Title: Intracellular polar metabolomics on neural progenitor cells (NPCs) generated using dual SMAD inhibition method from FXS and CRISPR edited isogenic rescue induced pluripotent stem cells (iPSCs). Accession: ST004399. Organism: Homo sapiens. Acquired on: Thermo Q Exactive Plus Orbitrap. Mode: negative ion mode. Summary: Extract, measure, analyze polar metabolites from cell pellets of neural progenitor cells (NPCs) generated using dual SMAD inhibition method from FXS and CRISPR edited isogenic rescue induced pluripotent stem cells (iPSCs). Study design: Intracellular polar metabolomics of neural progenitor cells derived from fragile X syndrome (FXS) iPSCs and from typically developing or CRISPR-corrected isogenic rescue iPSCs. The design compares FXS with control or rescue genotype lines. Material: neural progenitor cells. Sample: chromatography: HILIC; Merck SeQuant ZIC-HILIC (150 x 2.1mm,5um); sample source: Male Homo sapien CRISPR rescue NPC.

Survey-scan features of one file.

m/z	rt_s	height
134.071	687	1.1e5
162.077	687	9.5e4
149.035	687	9.4e4
211.073	687	9.3e4
146.054	687	9.3e4
134.041	689	3.3e5
131.082	689	2.0e5
212.093	689	1.0e5
134.051	690	3.5e5
432.126	690	2.5e5
170.996	692	3.8e5
208.534	693	1.7e5
265.148	693	1.9e5
240.516	694	1.7e5
133.051	696	6.6e5
110.974	696	1.2e5
94.003	696	1.2e5
464.099	696	1.2e5
418.111	697	1.3e5
304.061	698	6.5e5
307.081	699	1.6e5
131.038	699	9.3e4
134.030	699	8.8e4
583.103	699	1.1e5
404.095	700	1.5e5
194.939	700	9.8e4
208.934	702	7.0e5
237.124	702	5.1e5
192.087	702	4.9e5
288.909	702	1.1e5
234.921	702	1.6e5
404.132	703	2.0e5
302.052	703	1.7e5
137.046	703	1.3e5
228.089	703	1.8e5
229.084	703	1.2e5
230.104	703	8.9e4
133.051	705	1.0e6
122.035	705	1.0e6
121.051	705	1.0e6
